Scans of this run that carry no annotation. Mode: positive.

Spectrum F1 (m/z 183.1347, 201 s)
strong (>30%): 183.134
medium (5-30%): 77.001 97.967 101.943 111.081 113.949 113.960 132.042 139.038 141.957 158.969 159.969 161.095 171.077 180.009 180.959

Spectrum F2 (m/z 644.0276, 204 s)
strong (>30%): 154.942 206.869 247.110 293.059 299.132 321.046 354.431 376.126 378.230 473.534 488.376 541.197 563.320 571.979 584.815 599.884 605.275 622.015

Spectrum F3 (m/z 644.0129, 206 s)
strong (>30%): 644.014
medium (5-30%): 140.066 175.112 250.730 319.211 343.932 353.954 362.942 383.468 462.096 489.082 503.423 523.733 547.545 552.986 565.322 621.607 641.004

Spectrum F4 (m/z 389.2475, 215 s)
strong (>30%): 389.250
medium (5-30%): 130.045 180.079 248.005 335.231 387.183 387.238
weak (<5%): 125.097 183.139 199.150 204.912 205.020 231.123 249.121 313.110 353.907 356.778 377.904

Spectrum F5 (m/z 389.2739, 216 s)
strong (>30%): 353.247 371.257 387.236
medium (5-30%): 157.104 169.103 170.106 171.110 175.111 201.126 209.137 211.146 221.151 251.144 335.239 343.418 354.254 370.853 372.267

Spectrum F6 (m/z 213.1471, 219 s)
strong (>30%): 213.146
medium (5-30%): 79.051 84.959 118.000 125.989 126.986 140.035 143.996 144.990 149.947 157.069 182.032 186.070 189.014 197.005 205.995 207.024

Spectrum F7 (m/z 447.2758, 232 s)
strong (>30%): 447.280
medium (5-30%): 120.078 129.097 176.907 198.977 215.109 280.022 285.041 294.190 314.140 328.190 331.145 339.220 353.239 359.962 382.238 385.740 407.057

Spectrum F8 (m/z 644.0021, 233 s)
strong (>30%): 644.010
medium (5-30%): 138.971 152.946 177.112 222.970 232.118 259.945 329.200 377.290 442.939 443.974 463.000 463.228 471.491 472.883 550.851 601.225 622.040

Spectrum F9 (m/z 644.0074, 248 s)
strong (>30%): 539.665 644.013
medium (5-30%): 111.073 193.107 199.109 201.058 211.066 243.071 317.082 335.144 337.044 356.125 392.650 455.883 484.250 525.019 580.020 636.690

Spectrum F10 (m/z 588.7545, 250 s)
strong (>30%): 89.058 124.080 133.086 146.090 177.113 221.137 355.260
medium (5-30%): 102.069 111.068 131.069 134.086 155.098 188.100 346.197 412.232 503.024 539.295 584.947

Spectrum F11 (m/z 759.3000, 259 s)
strong (>30%): 297.122 583.258 759.289
medium (5-30%): 83.017 271.103 278.842 295.159 299.140 331.173 347.173 437.141 548.947 584.265 602.260 625.290 731.620 736.851 756.037

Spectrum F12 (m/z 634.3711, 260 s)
strong (>30%): 89.060 133.086 146.093 166.089 177.112
medium (5-30%): 87.042 102.066 117.087 124.080 144.075 168.106 190.122 210.115 221.136 232.129 254.127 265.168 345.143

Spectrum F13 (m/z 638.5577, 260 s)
strong (>30%): 89.059 124.082 133.085 177.112
medium (5-30%): 80.055 87.043 102.068 117.090 144.076 146.095 155.100 166.091 168.109 175.095 188.104 210.113 221.139 265.141

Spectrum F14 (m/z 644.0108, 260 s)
strong (>30%): 89.059 102.067 133.084 177.110 199.127 644.011
medium (5-30%): 80.054 87.042 117.089 124.081 131.073 144.077 146.094 155.097 168.109 188.104 190.121 221.139

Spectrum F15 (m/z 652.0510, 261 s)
strong (>30%): 89.057 133.086 146.094 177.112 210.114 221.136
medium (5-30%): 87.046 102.067 117.094 144.076 168.106 175.097 188.107 199.124 254.141 277.093 616.747 650.208

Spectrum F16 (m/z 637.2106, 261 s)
strong (>30%): 80.053 89.059 133.086 177.113
medium (5-30%): 87.042 102.065 115.075 124.079 134.091 144.079 146.091 155.100 168.108 188.101 190.120 199.128 221.141 243.147

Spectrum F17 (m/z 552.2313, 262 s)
strong (>30%): 413.239 493.192 529.214 530.214
medium (5-30%): 80.054 89.058 102.068 133.086 136.920 146.095 177.112 199.128 395.225 414.239 431.240 511.201 512.214 531.209

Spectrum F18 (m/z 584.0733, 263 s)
strong (>30%): 89.059 102.069 124.079 133.085 177.110 221.138
medium (5-30%): 146.092 155.096 163.026 168.109 175.089 186.117 199.128 210.112 265.163 277.910 307.767 472.772

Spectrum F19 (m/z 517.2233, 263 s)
strong (>30%): 142.939 517.226
medium (5-30%): 80.053 111.073 146.094 152.057 162.104 177.112 254.126 255.006 260.147 283.156 361.205 362.219 414.185 435.089 437.108 514.301

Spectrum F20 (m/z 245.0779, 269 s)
strong (>30%): 241.128
medium (5-30%): 107.084 151.034 159.115 166.070 171.117 180.086 205.099 206.106 209.088 214.111 216.105 217.076 218.124 223.098 232.125 233.142 245.081

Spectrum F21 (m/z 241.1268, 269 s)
strong (>30%): 232.123 241.129
medium (5-30%): 109.098 135.085 145.113 148.066 148.119 149.031 152.064 180.091 186.008 195.089 203.059 209.123 217.075 223.124 236.069 239.145

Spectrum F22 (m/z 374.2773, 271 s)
strong (>30%): 355.263
medium (5-30%): 145.100 159.116 185.133 199.148 213.163 227.179 239.179 245.153 254.202 337.253 356.266 374.277
weak (<5%): 119.085 273.185

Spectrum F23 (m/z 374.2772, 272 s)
strong (>30%): 355.263 356.267
medium (5-30%): 145.101 159.116 199.148 213.164 239.179 245.153 254.203 337.254 374.277
weak (<5%): 185.132 227.179 273.185

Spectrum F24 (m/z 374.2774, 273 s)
strong (>30%): 355.263
medium (5-30%): 145.101 199.148 213.165 239.180 245.154 254.204 337.253 356.267 374.277
weak (<5%): 159.117 227.180

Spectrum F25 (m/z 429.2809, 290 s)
strong (>30%): 429.280
medium (5-30%): 121.102 145.102 153.132 160.991 176.939 185.128 207.921 266.974 336.304 349.131 382.898 389.199 392.982 397.015 413.306 413.874 414.307

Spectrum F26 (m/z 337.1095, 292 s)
strong (>30%): 337.105
medium (5-30%): 173.100 303.373 330.178
weak (<5%): 83.090 147.117 183.101 210.900 225.052 239.959 247.091 260.203 264.103 269.148 271.036 274.114 287.090 304.090

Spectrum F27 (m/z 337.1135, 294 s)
strong (>30%): 89.060 157.072 165.065 165.089 194.014 198.903 222.104 228.852 233.155 251.018 303.185 305.077 306.032 310.172 330.934 331.221 335.133 335.168

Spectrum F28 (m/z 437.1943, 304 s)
strong (>30%): 437.193
medium (5-30%): 109.090 125.027 175.096 181.097 371.167 386.917 408.218 415.500
weak (<5%): 99.988 278.223 288.927 298.931 361.008 379.042 395.847 404.109 409.219

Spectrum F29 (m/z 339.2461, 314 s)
strong (>30%): 337.101
medium (5-30%): 135.014 155.930 204.982 219.887 237.938 238.133 278.836 291.207 292.237 293.014 295.152 298.169 315.039 317.209 332.217 337.055 339.249

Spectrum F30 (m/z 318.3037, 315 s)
strong (>30%): 300.285 318.302
medium (5-30%): 111.117 123.076 128.987 149.060 176.937 183.171 206.177 247.978 250.008 262.917 263.093 270.284 282.278 295.097 305.044 311.940

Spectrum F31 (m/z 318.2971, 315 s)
strong (>30%): 318.301
medium (5-30%): 99.117 106.049 118.086 149.057 170.909 173.004 206.932 212.837 238.249 240.282 266.114 282.285 283.261 300.291 301.284 305.068 312.176

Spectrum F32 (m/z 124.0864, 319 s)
strong (>30%): 124.086
medium (5-30%): 102.968

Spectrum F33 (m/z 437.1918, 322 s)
strong (>30%): 437.188
medium (5-30%): 85.029 135.079 161.132 189.166 234.940 236.007 268.257 270.107 276.063 299.259 302.251 313.266 356.106 359.141 390.948 414.486 419.291

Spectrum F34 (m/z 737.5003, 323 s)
strong (>30%): 737.503
weak (<5%): 184.074 321.039 342.081 357.724 381.074 390.257 425.040 457.039 463.013 466.365 507.124 600.587 644.160 677.193 695.190 734.535 735.433

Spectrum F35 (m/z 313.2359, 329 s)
strong (>30%): 313.234
medium (5-30%): 99.079 138.123 149.061 179.018 199.118 226.929 246.982 249.039 288.835 295.227 299.183
weak (<5%): 118.952 149.115 150.060 223.028 257.085 269.164

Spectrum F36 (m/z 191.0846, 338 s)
strong (>30%): 191.082
medium (5-30%): 163.074 165.070 185.016 189.071
weak (<5%): 174.995

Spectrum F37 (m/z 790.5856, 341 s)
strong (>30%): 117.093 184.074 278.882 441.799 682.993 745.044 790.595
medium (5-30%): 131.025 204.088 233.172 299.031 376.079 570.997 587.687 635.144 725.106 737.064 773.563

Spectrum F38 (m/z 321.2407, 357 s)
strong (>30%): 321.238
medium (5-30%): 99.079 140.072 147.121 148.117 175.157 203.049 222.159 222.236 242.907 254.978 259.168 263.232 264.243 283.205 286.115 287.197 319.224

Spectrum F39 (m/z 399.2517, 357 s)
strong (>30%): 101.098 199.073 299.161
medium (5-30%): 85.030 98.993 133.964 143.007 166.091 240.047 295.978 308.013 319.070 329.013 337.180 343.219 352.970 355.228 366.997

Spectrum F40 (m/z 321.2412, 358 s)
strong (>30%): 321.239
medium (5-30%): 95.085 99.084 131.072 132.016 175.148 185.147 208.121 232.990 240.095 261.022 282.247 294.155 306.147 314.976 319.232
weak (<5%): 190.117 262.104

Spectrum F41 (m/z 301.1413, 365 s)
strong (>30%): 301.138
medium (5-30%): 116.997 125.023 157.099 167.913 172.953 177.059 215.019 219.017 220.889 229.092 245.235 246.987 254.248 299.265 299.316 299.353
weak (<5%): 231.054

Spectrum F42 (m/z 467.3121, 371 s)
strong (>30%): 467.312
medium (5-30%): 104.105 120.004 155.013 164.930 173.085 209.056 261.149 267.117 272.270 294.315 327.287 329.200 331.212 340.678 449.315 464.324 465.248

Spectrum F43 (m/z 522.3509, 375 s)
strong (>30%): 184.073 519.328
medium (5-30%): 104.107 148.044 155.018 180.919 185.081 240.951 267.268 286.122 291.135 339.289 341.301 344.197 421.265 506.285 520.291 520.327

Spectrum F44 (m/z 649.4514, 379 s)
strong (>30%): 649.455
medium (5-30%): 140.072 183.000 184.074 191.991 306.070 317.070 337.100 365.094 374.940 399.244 412.947 415.912 445.157 586.276 607.276 630.643 636.879

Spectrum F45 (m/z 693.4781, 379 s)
strong (>30%): 693.475
medium (5-30%): 176.922 181.095 216.933 257.987 277.219 283.279 284.993 304.104 318.990 345.240 396.938 465.055 487.318 551.541 650.198 654.434 673.888

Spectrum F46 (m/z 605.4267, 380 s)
strong (>30%): 605.426
medium (5-30%): 80.947 104.107 289.313 347.269
weak (<5%): 89.057 136.929 140.066 179.178 182.082 203.181 269.023 285.015 342.310 345.185 375.248 494.346 503.230

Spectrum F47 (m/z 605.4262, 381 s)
strong (>30%): 605.423
medium (5-30%): 104.105 155.009 177.019 264.267 313.195 314.044 337.102 342.308 400.735 411.142 465.190 472.338 515.242 533.063 543.222 602.453 603.348

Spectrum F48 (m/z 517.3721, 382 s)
strong (>30%): 184.076 517.372
medium (5-30%): 104.106 142.028 144.079 267.026 337.156 459.249
weak (<5%): 136.050 198.149 262.254 327.126 347.363 410.384 443.256 489.217 504.352 515.301

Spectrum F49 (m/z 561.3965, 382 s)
strong (>30%): 561.401
medium (5-30%): 80.945 95.085 149.132 161.004 184.072 212.951 220.023 274.274 308.211 337.130 353.652 380.095 392.205 399.028 419.346 421.272 543.415

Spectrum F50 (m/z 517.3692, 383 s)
strong (>30%): 184.074 517.369
medium (5-30%): 104.106 136.932 146.981 156.071 166.068 207.995 245.002 274.053 290.202 313.286 343.013 384.854 459.251 460.245 512.909 514.984

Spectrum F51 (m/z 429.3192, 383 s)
strong (>30%): 429.319
medium (5-30%): 80.948 180.967 219.010 226.947 316.139 340.156 388.238 426.356 427.363
weak (<5%): 99.079 135.000 211.046 262.949 388.399 415.301 425.356 427.401

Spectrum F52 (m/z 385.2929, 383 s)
strong (>30%): 385.290
medium (5-30%): 76.992 207.208 217.109 233.222 235.163 263.223 281.019 282.253 306.896 314.148 317.080 318.977 328.876
weak (<5%): 107.090 146.076 282.868 381.873

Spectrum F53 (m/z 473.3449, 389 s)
strong (>30%): 473.347
medium (5-30%): 81.071 85.103 113.964 165.083 166.081 207.022 251.093 268.910 274.185 329.241 399.300 417.966 433.227
weak (<5%): 183.058 205.080 332.174 439.991

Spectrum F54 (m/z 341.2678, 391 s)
strong (>30%): 341.265
medium (5-30%): 81.069 105.029 125.001 133.035 148.128 163.076 189.158 197.983 204.936 216.927 223.104 229.154 240.227 261.929 299.081 335.080 339.114

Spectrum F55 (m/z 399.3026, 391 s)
strong (>30%): 399.306
medium (5-30%): 85.029 105.035 123.081 128.058 172.956 185.950 197.005 197.085 224.005 231.075 289.946 306.987 309.358 337.103 342.983 358.314 370.001

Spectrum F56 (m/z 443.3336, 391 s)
strong (>30%): 443.337
medium (5-30%): 107.094 114.093 131.078 133.098 151.111 165.092 201.160 233.006 237.057 268.939 311.218 356.991 359.015 362.339 373.857 375.056 403.144

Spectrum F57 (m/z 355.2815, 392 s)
strong (>30%): 355.284
medium (5-30%): 77.006 80.943 163.116 179.066 184.072 214.114 220.944 229.130 230.138 240.094 271.207 295.089 313.303 331.302 345.187 353.255 353.291

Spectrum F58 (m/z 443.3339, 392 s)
strong (>30%): 443.332
medium (5-30%): 156.935 164.079 264.899 267.062 362.671 388.842 401.060 401.163 404.169 426.825 439.961
weak (<5%): 133.083 198.960 295.080 400.915 400.954 441.372

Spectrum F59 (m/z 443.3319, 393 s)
strong (>30%): 443.335
medium (5-30%): 85.027 124.073 191.038 203.040 295.055 313.893 351.256 352.249 353.920 417.088 441.793
weak (<5%): 141.014 244.123 252.906 267.050 287.052 341.003

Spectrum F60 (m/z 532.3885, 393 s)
strong (>30%): 263.212 532.388
medium (5-30%): 104.108 149.064 250.909 288.859 318.112 342.866 368.907 397.894 404.135 427.714 434.905 473.300 485.963 490.963 521.875 530.234

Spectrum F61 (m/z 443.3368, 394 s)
strong (>30%): 443.337
medium (5-30%): 176.977 180.955 202.093 227.033 250.964 315.019 389.090 393.208 399.923 425.219 429.370
weak (<5%): 153.047 235.180 290.011 310.144 439.993 441.239

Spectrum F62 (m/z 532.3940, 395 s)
strong (>30%): 532.397
medium (5-30%): 88.072 154.952 201.124 230.973 239.008 247.012 357.211 385.103 393.334 394.871 415.219 442.210 442.474 456.766 470.030 496.285 529.359

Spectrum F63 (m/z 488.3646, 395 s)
strong (>30%): 488.366
medium (5-30%): 128.957 146.000 148.006 162.107 189.993 226.954 302.758 313.369 314.292 330.784 332.900 358.368 405.195 429.176 443.982 445.272 450.995

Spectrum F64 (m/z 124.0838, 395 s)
strong (>30%): 124.086
weak (<5%): 84.957

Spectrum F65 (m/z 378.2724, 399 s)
strong (>30%): 378.270
medium (5-30%): 89.062 113.133 133.083 183.062 189.045 195.120 197.130 199.117 210.844 238.224 242.047 265.153 332.132 351.149 375.084 376.192 376.251

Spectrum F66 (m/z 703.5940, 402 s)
strong (>30%): 184.074
medium (5-30%): 124.999 185.074 644.017
weak (<5%): 97.103 701.507

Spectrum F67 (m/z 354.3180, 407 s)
strong (>30%): 90.959 103.069 105.071 113.020 113.070 117.068 151.012 153.126 163.133 232.840 235.057 264.158 264.265 265.031 331.275 331.305 335.006 354.323

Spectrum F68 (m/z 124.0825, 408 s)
strong (>30%): 124.086
weak (<5%): 83.058 109.034

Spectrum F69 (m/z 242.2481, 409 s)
strong (>30%): 242.245
medium (5-30%): 80.946 98.096
weak (<5%): 106.949 159.911 175.030 186.109

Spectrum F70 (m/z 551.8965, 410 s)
strong (>30%): 87.044 164.087 184.074 185.011 186.128 189.987 211.267 246.880 326.825 389.261 413.909 415.024 438.765 461.291 486.863 504.784 526.984 527.799

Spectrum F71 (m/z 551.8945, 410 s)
strong (>30%): 83.017 117.091 124.993 176.972 233.169 245.166 258.196 263.960 275.121 295.142 297.138 356.140 439.982 462.266 468.817 495.370 504.120 507.097

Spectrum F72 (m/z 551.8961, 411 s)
strong (>30%): 117.087 175.139 185.152 186.127 215.152 237.978 273.195 311.224 343.671 369.292 372.177 380.306 389.651 439.197 498.292 549.340 549.370 550.318

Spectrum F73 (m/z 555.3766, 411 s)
strong (>30%): 555.382
medium (5-30%): 81.033 117.082 118.092 151.107 155.010 226.924 239.995 262.909 286.941 313.198 387.197 434.801 469.231 472.383 499.316 553.166 553.352

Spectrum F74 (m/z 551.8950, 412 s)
strong (>30%): 99.080 107.967 117.086 136.122 175.138 184.072 215.134 216.910 251.111 295.299 298.351 302.005 311.220 369.344 400.130 462.752 481.252 543.901

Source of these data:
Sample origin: Homo sapiens
MS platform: impact
This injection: time: day 24; method: C18 reverse phase, ESI positive, Maxis Impact HD; extract: ethanol-water (9:1); clinical group: healthy; material: feces
Study: Malawi Legume Study
Accession: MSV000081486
